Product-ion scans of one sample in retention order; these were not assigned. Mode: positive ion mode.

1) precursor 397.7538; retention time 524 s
83.0868,50 / 86.1001,107
124.9997,72 / 137.0600,52
159.0511,55 / 160.1254,62
162.9469,91 / 163.0144,164
184.0761,81 / 192.8870,55
198.1849,49 / 199.0752,310
271.1150,53 / 299.1622,414
306.1666,57 / 311.1930,73
319.1934,173 / 321.3177,85
326.1105,64 / 337.2034,999
338.2061,114 / 338.3460,115
341.2015,125 / 355.2339,76
358.2202,59 / 388.2626,110
395.8978,67 / 397.7597,74

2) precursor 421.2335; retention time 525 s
120.0825,79 / 123.0441,93
124.9695,83 / 125.0984,61
144.0351,89 / 146.9874,108
166.9789,74 / 171.0305,228
180.9612,69 / 181.0280,66
184.0338,71 / 201.1716,108
212.0216,66 / 212.0724,66
221.0597,113 / 235.1496,62
237.1499,108 / 335.1647,67
337.2081,84 / 351.1817,250
357.2248,135 / 361.1913,159
369.1935,83 / 371.2681,110
397.2662,73 / 419.1332,83
419.1805,697 / 421.2349,999

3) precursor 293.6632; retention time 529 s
81.0698,355 / 97.0660,355
104.1031,677 / 105.1089,355
109.1000,311 / 112.9899,411
123.0788,400 / 125.0022,289
125.0952,311 / 135.9225,266
136.9313,322 / 140.9254,366
156.0765,400 / 166.0626,322
175.1161,278 / 179.1450,389
180.9556,821 / 181.0170,311
181.0809,411 / 184.0733,999
203.0166,466 / 211.0426,344
228.9787,400 / 241.1976,389
251.1714,377 / 264.1270,500
266.0842,355 / 277.2209,488

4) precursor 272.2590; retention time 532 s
89.0822,129 / 90.0550,158
93.0754,158 / 130.9260,107
131.0021,126 / 135.0800,151
151.1496,126 / 152.9895,72
161.0878,88 / 183.0620,101
193.9338,69 / 207.0541,79
212.8691,120 / 237.1103,91
239.9906,126 / 244.2630,634
254.2477,240 / 255.2468,158
260.1472,180 / 267.7397,126
272.2575,999

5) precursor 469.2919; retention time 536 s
99.0820,97 / 121.0684,117
125.0301,97 / 128.0606,87
131.0857,107 / 135.0809,127
141.0213,110 / 142.0774,90
147.1186,110 / 150.1375,100
163.0089,80 / 173.1295,77
184.0749,115 / 188.0156,100
193.1989,120 / 207.9421,70
215.0436,70 / 240.0271,110
301.1570,127 / 323.1154,107
367.1283,87 / 370.2067,95
372.2902,72 / 380.2236,85
418.1525,72 / 419.9209,72
451.3402,87 / 469.2910,999

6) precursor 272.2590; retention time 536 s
85.1018,69 / 133.9715,85
163.1390,96 / 169.0864,88
203.0786,101 / 243.1803,56
243.9246,35 / 244.2664,380
255.0600,93 / 255.2539,112
272.2569,999

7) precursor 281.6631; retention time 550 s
86.0989,214 / 104.1070,577
111.1194,75 / 112.9921,623
113.0122,79 / 118.9205,458
130.0257,88 / 131.0014,217
136.9321,546 / 139.0262,75
153.1662,74 / 157.9257,86
162.9491,223 / 165.0327,99
167.0474,135 / 172.9509,88
180.9594,115 / 181.0321,84
184.0720,999 / 185.0748,93
192.9607,155 / 198.9708,86
210.9699,162 / 240.1029,230
254.9927,102 / 258.0387,129
272.1745,74 / 273.1624,90

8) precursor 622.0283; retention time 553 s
103.0787,35 / 104.1085,70
117.0917,33 / 124.9997,47
184.0736,556 / 185.0766,29
187.1341,25 / 212.9179,38
214.9403,35 / 245.9375,62
246.9234,26 / 247.9359,29
254.9282,35 / 289.9437,35
329.9578,30 / 373.2169,25
393.9711,44 / 415.9712,37
420.2865,30 / 455.9875,42
459.8084,24 / 493.9931,27
511.2410,25 / 539.9958,52
558.0198,37 / 591.3783,31
620.0179,28 / 622.0270,999

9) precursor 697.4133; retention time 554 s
85.0690,14 / 89.0613,33
103.0747,33 / 104.1082,16
124.9995,21 / 133.0871,20
166.0641,23 / 184.0742,504
186.0742,14 / 198.1336,14
202.1078,17 / 204.0935,28
253.1505,17 / 264.2662,46
271.1174,22 / 290.0867,17
298.8476,20 / 359.1678,20
401.2312,16 / 594.0038,14
625.3072,16 / 651.4034,17
659.4447,18 / 693.4827,36
694.4740,98 / 695.0984,20
695.4744,35 / 697.4111,999

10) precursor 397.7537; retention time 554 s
86.0982,101 / 139.0095,42
161.9652,44 / 163.0141,95
171.0967,56 / 184.0726,126
186.0839,43 / 191.0786,43
195.9496,44 / 217.0092,44
229.0309,43 / 237.2192,79
256.0052,112 / 311.1874,251
319.1427,39 / 319.1960,386
320.1987,81 / 329.2001,128
333.0355,50 / 337.2048,999
338.2163,312 / 339.2053,140
355.2231,101 / 371.2697,50
377.0921,45 / 378.2237,45
388.2525,109 / 395.3155,48

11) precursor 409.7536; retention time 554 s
81.0678,62 / 86.0959,118
95.0848,93 / 129.0518,68
162.9550,62 / 163.0159,72
164.0403,90 / 180.9571,143
184.0718,126 / 193.0501,74
216.9791,58 / 223.0687,86
321.2441,71 / 331.2083,101
337.2029,240 / 338.2079,75
340.1270,150 / 341.1773,999
342.1810,250 / 343.1821,157
343.2964,61 / 345.2086,163
353.2838,61 / 359.1918,171
363.2151,107 / 371.2674,213
380.2708,149 / 409.7580,226

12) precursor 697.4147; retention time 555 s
86.0964,23 / 125.0000,122
133.0876,31 / 141.0509,29
147.1008,61 / 166.0612,35
177.1248,39 / 184.0738,991
191.1298,29 / 195.0906,26
199.0543,29 / 229.1017,24
253.1271,25 / 265.2532,25
271.1482,26 / 285.3080,24
359.1660,36 / 395.2348,34
447.2347,24 / 542.4918,27
546.3598,40 / 595.3502,25
617.0297,23 / 693.4567,28
694.4055,32 / 694.4680,116
695.4625,64 / 697.4132,999

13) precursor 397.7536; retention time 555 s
86.0961,67 / 87.1000,35
104.1068,32 / 110.9759,52
116.9863,32 / 127.0047,34
132.9956,33 / 153.0234,30
163.0189,91 / 166.0660,34
180.9603,68 / 183.0315,33
184.0738,99 / 224.0657,35
293.1812,57 / 311.1880,148
319.1960,183 / 320.1953,41
329.1999,98 / 337.2061,999
338.2076,185 / 339.2129,43
355.2169,180 / 379.7572,41
380.2553,41 / 388.7556,53
395.2412,35 / 397.7542,97

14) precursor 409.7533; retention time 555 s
86.0969,76 / 163.0163,86
184.0724,146 / 263.1023,45
280.3474,49 / 282.1415,41
319.2008,66 / 328.1635,43
331.2164,58 / 332.2430,46
337.2018,136 / 338.2059,43
339.1574,50 / 340.1252,41
341.1786,999 / 341.2421,88
342.1797,217 / 342.2401,41
343.1952,61 / 345.2097,251
346.2155,49 / 359.1880,87
363.2203,110 / 364.2247,57
367.1898,62 / 371.7897,40
407.2233,54 / 409.7508,76

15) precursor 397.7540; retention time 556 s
86.0971,73 / 121.0678,45
125.0038,57 / 136.9343,44
137.1321,29 / 163.0154,73
166.0652,35 / 180.9596,41
181.0253,91 / 184.0802,47
221.2187,44 / 240.0992,36
271.1355,34 / 271.1782,49
281.1463,32 / 293.1776,33
311.1871,128 / 312.1963,37
319.1971,260 / 320.1994,139
329.1994,58 / 337.2077,999
338.2128,220 / 339.2149,42
340.2079,34 / 355.2169,99
386.7377,41 / 397.7598,49

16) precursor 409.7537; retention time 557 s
86.0969,173 / 122.1084,44
124.9999,92 / 149.1306,43
153.0226,47 / 162.9476,57
163.0171,155 / 166.0683,47
180.9540,94 / 184.0745,163
264.2580,68 / 282.1367,71
288.1178,45 / 331.2114,46
332.2367,76 / 337.2063,221
341.1774,999 / 342.1835,129
343.1986,51 / 345.1776,90
345.2161,167 / 346.2172,98
359.1904,61 / 363.2168,58
364.2246,58 / 371.2673,69
380.7844,82 / 407.2831,57

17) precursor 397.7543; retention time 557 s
86.0984,53 / 97.0630,25
121.0994,42 / 125.0002,48
153.0251,25 / 155.0119,24
163.0180,87 / 166.0604,44
170.0594,25 / 184.0722,111
198.9742,31 / 224.0897,24
257.1262,25 / 293.1764,51
311.1911,79 / 312.2007,24
316.3824,31 / 319.1936,134
320.1937,33 / 321.2721,25
337.2051,999 / 338.2072,179
339.2159,71 / 347.2130,37
355.2179,31 / 356.2181,30
388.7604,25 / 395.2426,27

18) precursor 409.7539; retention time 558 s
86.0967,311 / 125.0025,145
133.1030,59 / 151.1017,103
162.9468,92 / 163.0187,169
177.1610,60 / 181.0274,102
184.0736,92 / 199.0242,72
239.1495,60 / 295.1985,61
319.1908,162 / 331.2140,64
335.1646,71 / 337.2085,351
341.1793,999 / 342.1808,337
344.1597,62 / 345.2155,251
346.2212,67 / 347.2191,64
355.2136,61 / 359.1924,142
363.2180,138 / 371.2588,78
401.7780,66 / 409.7571,215

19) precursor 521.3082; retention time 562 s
85.0675,17 / 86.0981,69
89.0421,11 / 104.1081,215
125.0000,115 / 155.0281,12
163.0152,29 / 166.0687,40
167.1229,16 / 184.0741,754
185.0739,30 / 258.1077,16
284.1556,12 / 295.8452,14
319.2403,12 / 321.2424,11
326.1485,12 / 337.2062,15
341.3062,18 / 380.9384,11
397.7483,21 / 398.2578,12
425.9722,11 / 486.7636,11
505.3427,12 / 506.3598,67
512.9758,14 / 521.3094,999

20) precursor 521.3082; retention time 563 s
86.0954,50 / 89.0586,45
104.1073,226 / 125.0001,78
131.0885,18 / 133.0851,18
135.0873,21 / 169.0560,22
184.0742,999 / 185.0760,57
199.0354,21 / 210.0719,23
211.0669,19 / 214.0459,21
273.1722,22 / 315.1879,22
339.2857,22 / 341.2888,20
371.2650,25 / 420.2641,23
476.3141,43 / 495.3148,22
498.4935,20 / 499.0146,24
501.6971,18 / 506.3584,31
519.1495,22 / 521.3076,785

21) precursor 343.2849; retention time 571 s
93.0708,191 / 95.0694,176
124.9996,176 / 155.0051,157
161.0717,137 / 184.0735,999
185.0661,54 / 209.1564,166
211.0953,137 / 215.1094,147
234.0368,132 / 244.2105,147
251.2528,54 / 264.2677,813
265.2726,260 / 271.1063,64
309.8868,162 / 327.1859,98
335.8970,122 / 341.1629,181
341.2670,274 / 341.3784,186
343.2805,147

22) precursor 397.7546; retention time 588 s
86.0983,85 / 109.1038,51
111.1284,43 / 125.0014,89
171.0343,54 / 184.0734,170
195.0655,58 / 198.9743,51
207.1438,75 / 219.0676,53
239.0950,46 / 240.0281,76
249.0331,46 / 293.1832,222
311.1887,149 / 319.1994,265
323.1071,44 / 329.1971,70
330.2004,58 / 337.2047,999
338.2089,427 / 339.2144,47
355.2163,199 / 372.6936,51
378.2503,47 / 388.2561,70
389.7101,52 / 390.1419,52

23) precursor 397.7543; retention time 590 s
116.0704,76 / 118.9199,65
120.0952,70 / 121.1008,66
124.9981,60 / 149.1034,58
154.9443,60 / 162.9462,181
163.0146,59 / 179.9504,58
180.9542,121 / 184.0703,178
210.9794,52 / 257.1097,73
302.1556,80 / 311.1918,98
313.1959,80 / 319.1921,272
320.1972,86 / 329.2004,58
337.1583,59 / 337.2035,999
338.2039,248 / 341.1787,98
346.1647,67 / 355.2142,188
367.2892,53 / 369.2547,52

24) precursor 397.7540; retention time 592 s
82.0758,97 / 86.0977,76
91.0462,78 / 93.0719,83
123.0416,154 / 142.0920,90
151.0448,80 / 163.0769,78
175.0246,85 / 180.9543,144
184.0725,142 / 213.0774,128
223.0977,76 / 229.0666,76
239.0889,94 / 245.1259,99
261.0663,87 / 311.1907,99
317.1646,87 / 319.1963,205
320.2049,99 / 337.2028,999
338.2078,106 / 339.2116,182
343.1523,87 / 361.1537,78
379.3108,149 / 397.7502,97

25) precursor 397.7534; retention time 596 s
86.0988,330 / 97.1026,111
123.1145,153 / 125.0028,143
133.1194,105 / 137.1347,139
153.0202,92 / 163.0136,244
180.9555,93 / 182.0598,84
186.0582,95 / 224.0282,86
237.9950,86 / 244.0228,95
266.1002,74 / 293.1802,78
298.3269,74 / 319.1925,399
331.2149,90 / 337.2059,999
339.2126,132 / 355.2156,231
362.2305,76 / 364.2195,76
371.2350,80 / 377.2989,78
390.2517,84 / 397.7566,118

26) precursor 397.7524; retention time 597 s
95.0879,87 / 125.0029,93
129.0238,52 / 130.9445,73
135.1176,52 / 136.9332,46
147.0070,61 / 162.9474,125
163.0142,213 / 167.0398,82
178.0195,53 / 179.1022,65
184.0753,170 / 203.0275,68
206.9227,62 / 218.0741,68
264.2683,53 / 293.1750,82
295.1959,52 / 309.1652,49
311.1781,91 / 319.1958,374
337.2049,999 / 338.2070,335
341.2011,47 / 355.2116,207
367.2085,47 / 381.2496,47

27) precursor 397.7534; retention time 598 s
83.0860,48 / 86.0970,231
99.0527,54 / 104.1065,61
111.1160,52 / 125.0006,172
137.0571,46 / 151.0141,52
162.9442,155 / 163.0165,162
165.1302,63 / 184.0768,156
233.1954,58 / 240.0933,52
263.2392,51 / 311.1849,54
319.1960,359 / 320.1956,124
329.2036,48 / 337.2064,999
338.2062,155 / 341.1848,51
347.3312,59 / 355.2007,49
356.2201,61 / 358.2441,48
359.3081,66 / 397.7559,93

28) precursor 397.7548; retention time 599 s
81.0720,46 / 86.0962,153
115.9503,53 / 119.0894,46
125.0035,61 / 133.0999,64
163.0192,100 / 164.0243,42
182.0235,46 / 184.0741,234
293.1748,66 / 295.1667,50
311.1918,140 / 311.3033,48
312.1939,58 / 319.1937,254
329.1969,74 / 332.2122,50
337.2072,999 / 338.2068,226
338.3381,62 / 339.2117,118
355.2075,89 / 359.2985,61
361.2266,45 / 379.2647,52
388.2601,45 / 397.7544,70

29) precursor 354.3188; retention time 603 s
76.0290,95 / 77.0042,95
82.0662,81 / 89.0403,84
95.0846,101 / 111.0588,76
112.0848,78 / 113.0784,187
125.0065,104 / 131.0879,101
135.1196,120 / 137.0591,101
145.1062,90 / 163.1174,106
184.0736,999 / 223.0954,81
231.2158,81 / 256.2578,112
262.2551,101 / 264.2733,492
265.2751,339 / 301.2971,84
311.2759,95 / 312.3075,78
313.2960,115 / 315.2595,120
331.3046,839 / 344.2774,104

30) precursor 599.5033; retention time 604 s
81.0332,115 / 81.0693,134
85.1030,160 / 89.0622,204
117.0916,188 / 119.0865,201
121.0673,118 / 121.0996,150
148.1073,134 / 166.0659,128
168.0156,115 / 178.1072,140
184.0735,329 / 186.0927,118
197.1136,121 / 205.1371,112
258.1658,140 / 261.0506,128
313.2828,316 / 371.7311,124
375.1975,140 / 506.3585,115
507.6999,115 / 573.3571,115
574.9115,131 / 596.7192,121
597.3818,128 / 599.5010,999

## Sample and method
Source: Mus musculus
Acquired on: maXis 4G
Study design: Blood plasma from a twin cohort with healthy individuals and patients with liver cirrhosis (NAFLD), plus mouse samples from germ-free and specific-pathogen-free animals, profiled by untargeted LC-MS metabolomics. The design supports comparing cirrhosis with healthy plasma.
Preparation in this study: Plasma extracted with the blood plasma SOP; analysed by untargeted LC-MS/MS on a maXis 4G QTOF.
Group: specific-pathogen-free mouse
Title: Nobel twin study blood plasma
